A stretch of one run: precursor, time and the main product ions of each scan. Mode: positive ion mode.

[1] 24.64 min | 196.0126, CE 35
strong (>30%): 89.060 117.960
medium (5-30%): 169.987 118.961 115.965 73.029 135.970 133.086 155.970 136.971 158.987 178.986 109.101 107.071 126.981 193.002 113.964 90.063 101.949 72.081 130.086 137.095

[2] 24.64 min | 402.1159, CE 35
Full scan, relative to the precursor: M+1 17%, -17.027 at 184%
strong (>30%): 368.062
medium (5-30%): 246.955 83.267 72.279 247.586 75.616 119.103 65.355 73.747 71.681 58.847 65.358

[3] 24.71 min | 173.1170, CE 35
strong (>30%): 109.101 110.105 67.055 86.097
medium (5-30%): 68.058 111.045 155.070 173.116 101.060 129.055 134.043 74.890 86.036 68.089

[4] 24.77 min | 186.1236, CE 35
strong (>30%): 186.125
weak (<5%): 81.071 121.967 123.080 120.965 123.118 67.055 140.118 170.847 119.987 82.066 83.888

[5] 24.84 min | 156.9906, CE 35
strong (>30%): 115.964 58.066 116.071 92.949 76.975 59.061 79.093

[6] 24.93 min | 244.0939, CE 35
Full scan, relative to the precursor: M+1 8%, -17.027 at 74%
strong (>30%): 210.042 206.176 153.871 124.032

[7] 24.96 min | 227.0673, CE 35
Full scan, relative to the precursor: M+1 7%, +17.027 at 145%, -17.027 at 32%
strong (>30%): 186.222 210.186 71.086 57.071
medium (5-30%): 95.086 81.071 85.102 209.129 206.052 93.071 62.936

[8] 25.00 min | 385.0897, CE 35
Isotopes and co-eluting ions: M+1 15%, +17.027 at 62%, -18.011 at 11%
strong (>30%): 368.065 350.053 376.161 242.847 234.020 243.989 171.179 232.872 137.019 72.062 52.963

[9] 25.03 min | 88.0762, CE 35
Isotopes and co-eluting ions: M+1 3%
strong (>30%): 88.076
medium (5-30%): 70.066
weak (<5%): 58.066

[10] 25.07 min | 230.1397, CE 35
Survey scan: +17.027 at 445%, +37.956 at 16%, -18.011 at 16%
strong (>30%): 230.140
medium (5-30%): 130.123
weak (<5%): 163.182 124.088 66.956

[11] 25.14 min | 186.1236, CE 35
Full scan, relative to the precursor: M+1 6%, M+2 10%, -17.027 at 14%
strong (>30%): 186.125
weak (<5%): 121.966 123.117 151.076 81.071 144.982 158.895 85.066 123.081 67.055 132.965 96.863

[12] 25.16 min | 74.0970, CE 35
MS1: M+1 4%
strong (>30%): 74.097
weak (<5%): 57.071

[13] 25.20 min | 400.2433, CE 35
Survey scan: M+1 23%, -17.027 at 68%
strong (>30%): 193.134
medium (5-30%): 313.177 145.086 295.164 160.997 143.082 209.247 60.042

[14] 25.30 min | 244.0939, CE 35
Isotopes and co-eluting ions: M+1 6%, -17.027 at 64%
strong (>30%): 210.041 67.031 93.014 59.006

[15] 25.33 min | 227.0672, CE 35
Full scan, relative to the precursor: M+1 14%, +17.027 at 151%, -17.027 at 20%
strong (>30%): 186.222 210.185 71.086
medium (5-30%): 57.071 210.042 85.102 141.842 207.045

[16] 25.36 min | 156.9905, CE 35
strong (>30%): 59.061 115.965 140.144 58.066 146.090 70.066
medium (5-30%): 55.942

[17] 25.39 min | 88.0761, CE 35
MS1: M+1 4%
strong (>30%): 88.076
medium (5-30%): 70.066

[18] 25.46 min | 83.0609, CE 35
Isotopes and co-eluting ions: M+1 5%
strong (>30%): 83.061

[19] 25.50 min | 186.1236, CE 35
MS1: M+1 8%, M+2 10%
strong (>30%): 186.124
weak (<5%): 121.967 140.118 123.117 82.066 81.070 167.187 168.926 60.042 56.001

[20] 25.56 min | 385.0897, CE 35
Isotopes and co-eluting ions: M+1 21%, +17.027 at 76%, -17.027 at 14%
strong (>30%): 368.063 162.013 101.852 181.056 68.096 140.967 88.125

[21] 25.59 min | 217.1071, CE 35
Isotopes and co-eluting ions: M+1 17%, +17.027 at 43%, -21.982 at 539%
strong (>30%): 155.071 217.105 173.081 111.044
medium (5-30%): 152.965 129.055 175.981 101.060 83.050 97.065 101.040 89.060 77.028

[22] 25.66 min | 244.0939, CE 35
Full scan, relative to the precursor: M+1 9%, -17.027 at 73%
strong (>30%): 210.042 226.180 113.008 63.031 55.927

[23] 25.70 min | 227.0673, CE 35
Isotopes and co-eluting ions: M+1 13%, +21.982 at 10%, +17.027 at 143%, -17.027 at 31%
strong (>30%): 186.222 210.186 71.086
medium (5-30%): 85.102 57.071 95.086 209.130 181.218 59.061

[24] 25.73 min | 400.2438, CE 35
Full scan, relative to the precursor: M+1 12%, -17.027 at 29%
strong (>30%): 193.134
medium (5-30%): 313.175 145.086 173.082

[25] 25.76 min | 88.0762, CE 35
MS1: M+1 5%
strong (>30%): 88.076
medium (5-30%): 70.066
weak (<5%): 58.066

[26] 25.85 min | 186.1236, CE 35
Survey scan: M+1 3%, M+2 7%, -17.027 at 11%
strong (>30%): 186.124
weak (<5%): 140.118 81.071 123.117 121.967 151.075 168.102 71.086 133.102 80.112

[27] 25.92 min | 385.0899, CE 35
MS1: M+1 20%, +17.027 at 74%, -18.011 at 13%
strong (>30%): 368.066 350.055 112.786 249.895 63.264 87.780 71.819 68.542

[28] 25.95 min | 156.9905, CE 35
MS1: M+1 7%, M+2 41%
strong (>30%): 59.061 115.965 58.066 95.061 116.071 96.971 99.996

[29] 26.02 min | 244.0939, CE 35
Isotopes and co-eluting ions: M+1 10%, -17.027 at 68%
strong (>30%): 210.041 216.140 147.906 180.175 51.933 90.976

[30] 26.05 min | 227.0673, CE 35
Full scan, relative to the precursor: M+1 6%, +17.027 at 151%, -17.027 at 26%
strong (>30%): 186.222 210.186 71.086
medium (5-30%): 85.102 209.128 57.071 186.186 81.070 95.086 71.050 70.069 77.034

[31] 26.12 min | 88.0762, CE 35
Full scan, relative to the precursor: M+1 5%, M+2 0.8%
strong (>30%): 88.076
medium (5-30%): 70.066

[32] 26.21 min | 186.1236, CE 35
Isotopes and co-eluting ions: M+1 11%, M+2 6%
strong (>30%): 186.124
weak (<5%): 81.070 121.966 151.076 140.119 123.081 82.066 119.113 72.052 79.900 52.024

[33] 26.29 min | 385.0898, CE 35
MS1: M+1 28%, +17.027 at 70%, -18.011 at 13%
strong (>30%): 368.064 340.070 235.956 188.083 333.922 133.986 177.899

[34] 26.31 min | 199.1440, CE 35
strong (>30%): 158.154 109.102 74.097 173.118 100.076
medium (5-30%): 67.055 163.087 172.134 182.155 121.957 93.070 124.083 158.191 155.108 115.964 69.071 179.954

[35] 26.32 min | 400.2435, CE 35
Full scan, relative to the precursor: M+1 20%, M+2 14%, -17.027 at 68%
strong (>30%): 193.133
medium (5-30%): 313.177 365.206 320.186 269.290 145.086 66.036 230.767 129.885 102.009 53.075

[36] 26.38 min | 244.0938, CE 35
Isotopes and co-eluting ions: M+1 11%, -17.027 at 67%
strong (>30%): 210.041 180.175 149.990 64.085

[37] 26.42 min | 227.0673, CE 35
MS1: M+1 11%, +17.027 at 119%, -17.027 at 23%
strong (>30%): 186.222 71.086
medium (5-30%): 210.186 57.071 85.102 209.128 202.118 76.995

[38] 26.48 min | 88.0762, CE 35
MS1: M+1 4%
strong (>30%): 88.076
medium (5-30%): 70.066

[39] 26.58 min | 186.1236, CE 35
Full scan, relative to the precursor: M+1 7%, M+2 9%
strong (>30%): 186.124
weak (<5%): 121.966 144.982 123.117 140.118 76.928 81.070 144.993 67.055 85.102

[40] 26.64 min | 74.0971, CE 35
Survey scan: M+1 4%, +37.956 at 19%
strong (>30%): 74.097
weak (<5%): 58.066

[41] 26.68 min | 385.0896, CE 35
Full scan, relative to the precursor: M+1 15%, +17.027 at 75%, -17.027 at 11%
strong (>30%): 368.065 351.034 197.866
medium (5-30%): 153.813 168.036 128.022 61.983

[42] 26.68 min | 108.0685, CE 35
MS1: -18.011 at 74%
strong (>30%): 50.272 56.502

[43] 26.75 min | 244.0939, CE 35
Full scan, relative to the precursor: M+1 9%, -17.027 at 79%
strong (>30%): 226.181 210.041 91.001 163.149

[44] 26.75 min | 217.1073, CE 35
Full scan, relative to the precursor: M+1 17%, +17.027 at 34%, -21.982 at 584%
strong (>30%): 155.070 217.105 173.081 111.045
medium (5-30%): 129.055 152.965 101.060 83.050 175.981 123.865 144.833

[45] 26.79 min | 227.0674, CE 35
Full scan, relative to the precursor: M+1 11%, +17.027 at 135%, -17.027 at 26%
strong (>30%): 186.221 210.186
medium (5-30%): 57.071 85.102 71.086 209.130 81.071 79.910 52.902

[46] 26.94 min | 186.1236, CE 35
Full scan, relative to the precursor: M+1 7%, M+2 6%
strong (>30%): 186.124
weak (<5%): 121.966 123.117 81.071 140.119 144.982 131.929 151.077 123.080 132.840 52.937

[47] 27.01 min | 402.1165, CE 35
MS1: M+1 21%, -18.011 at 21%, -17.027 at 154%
strong (>30%): 368.067 350.053 214.914 63.948 83.046

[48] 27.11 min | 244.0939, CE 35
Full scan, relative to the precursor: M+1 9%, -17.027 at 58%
strong (>30%): 216.138 226.180 210.042 134.890 112.920 98.115 143.915 98.909 86.066 52.969

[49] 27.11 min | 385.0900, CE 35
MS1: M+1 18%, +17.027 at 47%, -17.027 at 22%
strong (>30%): 368.065 350.057 205.986 317.132 66.026 90.917 86.862

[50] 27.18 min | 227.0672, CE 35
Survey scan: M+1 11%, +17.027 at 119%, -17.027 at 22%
strong (>30%): 186.221 210.186
medium (5-30%): 209.128 71.086 57.071 125.142 143.091 95.087

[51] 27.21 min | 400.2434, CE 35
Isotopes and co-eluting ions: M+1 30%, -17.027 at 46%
strong (>30%): 193.134
medium (5-30%): 313.177 365.209 145.086 103.040 245.206 311.068 277.783 124.968

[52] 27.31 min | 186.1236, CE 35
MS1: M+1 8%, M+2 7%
strong (>30%): 186.124
weak (<5%): 121.967 81.071 140.118 151.076 123.081 123.118 125.108 107.857 62.923

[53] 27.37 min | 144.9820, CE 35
strong (>30%): 121.966 144.982
medium (5-30%): 62.930 104.071 103.956 86.061 100.076
weak (<5%): 81.071 85.040 128.046

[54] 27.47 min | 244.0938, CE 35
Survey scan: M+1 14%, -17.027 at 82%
strong (>30%): 210.041 216.140 90.507 109.715 234.558 69.286 78.699 80.059 70.199

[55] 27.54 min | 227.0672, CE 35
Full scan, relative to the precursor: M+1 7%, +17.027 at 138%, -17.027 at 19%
strong (>30%): 210.186 186.222 209.130
medium (5-30%): 71.086 136.027 216.963 216.082 81.071 214.137

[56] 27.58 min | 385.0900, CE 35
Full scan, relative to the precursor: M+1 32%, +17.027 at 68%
strong (>30%): 368.065 194.137 350.054 376.323 302.804 104.932 58.936

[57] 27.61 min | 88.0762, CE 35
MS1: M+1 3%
strong (>30%): 88.076
medium (5-30%): 70.066

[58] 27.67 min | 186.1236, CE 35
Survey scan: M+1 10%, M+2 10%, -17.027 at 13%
strong (>30%): 186.124
weak (<5%): 140.118 81.071 121.967 151.076 123.117 95.086 108.146 121.949

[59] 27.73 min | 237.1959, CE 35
strong (>30%): 125.071 237.196
medium (5-30%): 181.134 152.130 117.960
weak (<5%): 226.081

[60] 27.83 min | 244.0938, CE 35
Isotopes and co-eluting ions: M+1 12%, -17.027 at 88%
strong (>30%): 210.042 226.180 75.965 84.954 70.947 92.003

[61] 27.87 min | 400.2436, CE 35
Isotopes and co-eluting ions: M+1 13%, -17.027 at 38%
strong (>30%): 193.134
medium (5-30%): 145.086 313.179 365.209 223.842 173.081 137.111
weak (<5%): 272.135

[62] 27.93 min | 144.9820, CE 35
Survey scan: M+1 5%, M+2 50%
strong (>30%): 121.966 144.982
medium (5-30%): 86.061 62.930 85.040 104.071 81.071
weak (<5%): 103.955 100.077 103.087

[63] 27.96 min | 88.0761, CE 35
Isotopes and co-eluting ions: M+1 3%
strong (>30%): 88.076
medium (5-30%): 70.066

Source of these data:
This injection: a blank or control run
Repository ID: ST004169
